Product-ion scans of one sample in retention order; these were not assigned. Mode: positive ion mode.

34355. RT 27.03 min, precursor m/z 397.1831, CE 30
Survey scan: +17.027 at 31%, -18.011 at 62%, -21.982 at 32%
50.542 92
56.730 91
64.397 89
98.251 98
130.198 100
209.081 95

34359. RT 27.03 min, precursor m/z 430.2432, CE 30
56.525 52
71.411 53
88.112 100
148.007 51
156.667 50
343.637 48

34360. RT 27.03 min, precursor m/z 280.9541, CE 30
99.854 16
104.992 100
265.822 18

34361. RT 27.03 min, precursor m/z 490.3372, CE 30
53.025 37
59.060 43
88.112 100
97.065 58
103.867 41

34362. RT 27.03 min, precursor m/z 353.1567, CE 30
54.062 89
54.404 80
75.372 75
110.592 74
123.515 71
142.069 75
353.156 100

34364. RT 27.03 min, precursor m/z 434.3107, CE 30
65.066 39
74.096 51
88.112 100
97.065 40
185.098 36
313.063 39
349.707 38
423.814 45

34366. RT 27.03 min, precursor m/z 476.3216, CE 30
59.010 67
59.060 83
62.918 72
88.112 100
97.065 88
102.128 77
167.041 78

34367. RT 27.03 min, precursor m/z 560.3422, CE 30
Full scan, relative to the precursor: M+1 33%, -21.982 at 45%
72.698 94
88.112 94
117.521 90
450.531 100

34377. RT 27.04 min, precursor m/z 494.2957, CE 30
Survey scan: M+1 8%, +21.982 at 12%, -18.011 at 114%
57.368 51
69.361 51
76.922 59
97.065 100
111.815 68
210.480 57
239.341 54
311.050 53

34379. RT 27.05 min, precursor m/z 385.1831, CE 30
88.112 53
97.065 100
123.041 81

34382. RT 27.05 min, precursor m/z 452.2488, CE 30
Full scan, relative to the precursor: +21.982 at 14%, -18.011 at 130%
99.044 88
161.847 81
393.205 100
432.345 80
444.751 91

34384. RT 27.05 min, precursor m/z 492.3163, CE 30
59.060 100
88.112 55
178.918 49
330.660 41
336.378 42
386.867 42

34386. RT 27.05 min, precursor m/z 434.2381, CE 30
88.112 100
97.065 57
109.065 48
109.875 39
366.876 42
431.719 44

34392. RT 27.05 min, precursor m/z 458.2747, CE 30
88.112 100
123.040 70
181.223 66
443.448 81

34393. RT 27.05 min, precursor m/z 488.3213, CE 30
76.890 45
88.112 100
90.635 36
92.854 38
417.469 41

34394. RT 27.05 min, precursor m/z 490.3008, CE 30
88.112 100
97.066 38
225.109 47
232.265 42
290.064 53

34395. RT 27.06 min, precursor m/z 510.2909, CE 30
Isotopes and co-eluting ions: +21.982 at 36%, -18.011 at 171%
68.454 83
86.245 100

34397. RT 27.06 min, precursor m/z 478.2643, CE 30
62.424 46
88.481 56
97.065 100
104.728 49
137.263 58
191.221 49
409.609 55

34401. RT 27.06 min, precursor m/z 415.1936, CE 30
59.060 100
119.085 80
160.019 49
286.682 42

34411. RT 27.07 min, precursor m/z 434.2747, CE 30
59.061 53
81.945 45
88.112 100
97.065 73
99.044 68
152.014 53
174.192 52
261.263 51
354.687 49

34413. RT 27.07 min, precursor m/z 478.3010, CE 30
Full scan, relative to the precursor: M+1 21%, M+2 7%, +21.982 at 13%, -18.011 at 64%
58.417 56
59.060 78
88.112 100
137.097 79
255.661 73

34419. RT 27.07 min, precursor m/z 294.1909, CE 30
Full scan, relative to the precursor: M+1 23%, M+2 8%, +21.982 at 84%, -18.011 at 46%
50.672 100
59.315 93
135.464 95
234.589 94

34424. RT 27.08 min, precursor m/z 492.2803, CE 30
52.975 60
74.096 68
88.112 100
92.875 70
223.919 60

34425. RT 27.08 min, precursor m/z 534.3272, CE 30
57.485 62
88.112 100
96.530 71
97.064 81
112.531 63
118.727 60
146.706 62

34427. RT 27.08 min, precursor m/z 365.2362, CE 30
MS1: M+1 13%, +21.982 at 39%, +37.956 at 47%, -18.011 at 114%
81.963 92
83.001 95
155.181 100
164.098 98

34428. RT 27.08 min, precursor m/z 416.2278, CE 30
75.947 32
88.112 100
88.869 36
91.988 37

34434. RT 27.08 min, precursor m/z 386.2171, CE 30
52.659 28
69.297 29
79.256 29
88.112 100
104.578 30
124.404 24
161.043 27
231.717 28
249.658 27
266.395 27

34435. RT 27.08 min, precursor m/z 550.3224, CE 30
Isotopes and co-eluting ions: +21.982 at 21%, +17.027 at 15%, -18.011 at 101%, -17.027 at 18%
152.889 64
164.879 71
175.985 68
316.230 100
362.423 73

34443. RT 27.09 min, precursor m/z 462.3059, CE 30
52.977 29
59.061 34
88.112 100
97.065 67
123.081 38
128.122 30
398.453 42

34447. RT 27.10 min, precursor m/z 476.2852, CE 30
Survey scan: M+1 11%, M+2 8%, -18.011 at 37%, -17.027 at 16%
65.546 97
78.365 100
84.795 96
88.112 99
106.750 96
138.395 99
141.839 100

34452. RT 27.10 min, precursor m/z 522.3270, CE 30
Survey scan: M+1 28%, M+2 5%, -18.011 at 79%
59.830 63
67.291 68
97.065 100
105.779 61
109.008 67

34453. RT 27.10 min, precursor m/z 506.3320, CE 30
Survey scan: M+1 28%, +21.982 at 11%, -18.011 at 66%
54.846 49
59.061 59
64.421 44
88.112 100
92.716 46
97.065 82
97.642 45
118.184 46

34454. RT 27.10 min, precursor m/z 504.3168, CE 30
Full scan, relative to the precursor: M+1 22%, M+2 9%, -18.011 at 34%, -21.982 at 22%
59.061 57
69.912 37
88.112 100
99.045 36
102.128 38
123.081 51

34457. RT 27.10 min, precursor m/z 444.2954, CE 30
81.871 57
85.833 50
88.112 100
90.832 52
106.746 59
169.305 58

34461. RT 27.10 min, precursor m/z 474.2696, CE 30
80.616 47
88.112 100
175.786 46
289.095 56

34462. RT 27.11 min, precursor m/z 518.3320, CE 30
59.060 63
64.921 55
88.112 100
123.020 64

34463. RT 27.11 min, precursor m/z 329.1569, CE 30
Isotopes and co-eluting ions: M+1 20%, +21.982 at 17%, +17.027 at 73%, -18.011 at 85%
83.900 80
183.063 79
219.857 100
329.156 85

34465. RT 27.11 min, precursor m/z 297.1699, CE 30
197.094 100

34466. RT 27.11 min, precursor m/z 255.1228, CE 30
56.024 70
95.084 65
101.210 100
124.624 66
157.745 78
219.103 78

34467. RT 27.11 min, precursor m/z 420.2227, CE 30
75.858 80
89.663 83
97.064 94
118.292 75
139.484 80
151.341 75
246.860 100
402.226 73

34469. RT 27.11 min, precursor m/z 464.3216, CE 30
54.962 73
97.065 100
99.044 85
102.128 87
123.080 88
217.123 78

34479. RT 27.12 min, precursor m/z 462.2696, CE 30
88.112 100
97.065 54
180.802 39
192.769 37
205.090 44

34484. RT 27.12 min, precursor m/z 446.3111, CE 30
59.061 67
88.112 100
99.985 34
332.942 37
393.921 32

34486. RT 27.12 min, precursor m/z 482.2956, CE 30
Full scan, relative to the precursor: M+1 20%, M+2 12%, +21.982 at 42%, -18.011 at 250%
65.999 80
97.064 100
413.192 72

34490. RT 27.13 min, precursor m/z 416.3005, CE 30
56.933 38
67.898 39
88.112 100
121.977 41

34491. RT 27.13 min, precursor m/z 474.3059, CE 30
74.358 39
88.112 100
110.710 34
182.264 40
291.704 42

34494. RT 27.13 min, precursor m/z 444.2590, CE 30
58.301 48
69.830 41
71.932 43
88.112 100
91.395 42
103.132 45
111.348 56

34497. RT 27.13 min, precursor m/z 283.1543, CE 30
104.992 100
105.128 33
123.080 44
127.145 37
136.981 36
159.188 33

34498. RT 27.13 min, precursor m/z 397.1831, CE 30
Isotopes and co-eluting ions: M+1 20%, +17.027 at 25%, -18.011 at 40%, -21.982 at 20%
53.942 96
56.831 91
61.186 99
73.003 82
79.678 100
85.775 92
109.868 87

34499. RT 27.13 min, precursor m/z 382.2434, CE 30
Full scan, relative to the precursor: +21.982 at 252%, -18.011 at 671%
50.953 81
52.050 74
59.054 82
75.973 79
83.884 91
85.882 78
89.927 75
90.077 82
109.065 85
123.080 85
130.856 95
138.168 84
147.864 77
153.000 74
195.887 77
203.940 87
203.962 76
228.009 96
268.893 84
278.228 77
353.423 90
372.311 100

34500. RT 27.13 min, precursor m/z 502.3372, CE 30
75.008 42
88.112 100
97.065 41
119.082 52

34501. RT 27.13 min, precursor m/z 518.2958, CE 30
59.060 74
88.112 100
181.945 47
206.884 51
211.138 48

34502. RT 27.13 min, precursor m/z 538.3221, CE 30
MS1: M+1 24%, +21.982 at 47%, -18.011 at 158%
99.044 100
100.116 92
230.366 92
482.225 92

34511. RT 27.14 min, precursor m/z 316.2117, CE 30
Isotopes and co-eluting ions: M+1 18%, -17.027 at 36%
102.090 87
111.045 100
164.091 62
186.045 62
316.214 70

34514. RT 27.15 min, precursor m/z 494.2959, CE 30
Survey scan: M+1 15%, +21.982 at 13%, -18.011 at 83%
53.795 86
89.529 89
165.639 100
402.726 98

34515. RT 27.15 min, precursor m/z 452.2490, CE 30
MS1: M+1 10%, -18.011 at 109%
53.130 79
59.060 95
60.857 100
231.718 84
349.397 89

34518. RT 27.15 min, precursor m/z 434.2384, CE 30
74.096 67
80.089 40
88.112 100
211.815 41
221.220 48
321.991 43

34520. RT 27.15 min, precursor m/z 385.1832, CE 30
67.081 77
88.112 100
97.065 99
109.064 76
111.128 90
132.847 68
188.805 70

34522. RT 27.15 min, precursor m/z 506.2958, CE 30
74.889 43
88.112 100
99.043 56
112.082 49
219.048 46
483.289 51

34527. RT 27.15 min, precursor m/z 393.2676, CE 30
59.060 100
188.907 88
270.219 80
275.276 74
304.038 78

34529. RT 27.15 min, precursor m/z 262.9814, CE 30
104.992 100
132.138 56
162.835 38
251.872 30

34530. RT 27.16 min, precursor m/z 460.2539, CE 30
59.060 42
88.112 100
102.128 56
119.085 43
190.152 37
228.791 35

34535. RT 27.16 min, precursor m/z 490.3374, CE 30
58.066 41
59.060 59
88.112 100
95.086 39
96.904 37
164.135 38
366.743 40

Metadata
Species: Caenorhabditis elegans
MS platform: Thermo Orbitrap ID-X Tribrid
Study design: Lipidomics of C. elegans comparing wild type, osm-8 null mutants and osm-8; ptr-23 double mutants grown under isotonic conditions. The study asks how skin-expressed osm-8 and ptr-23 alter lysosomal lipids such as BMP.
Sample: genotype: osm-8(dr170) ptr-23(dr180) double mutant; method: positive mode lipidomics, C18; medium: NGM plates with OP50, 51 mM NaCl; time: day 1 adult; material: whole worms (day 1 adults)
Study: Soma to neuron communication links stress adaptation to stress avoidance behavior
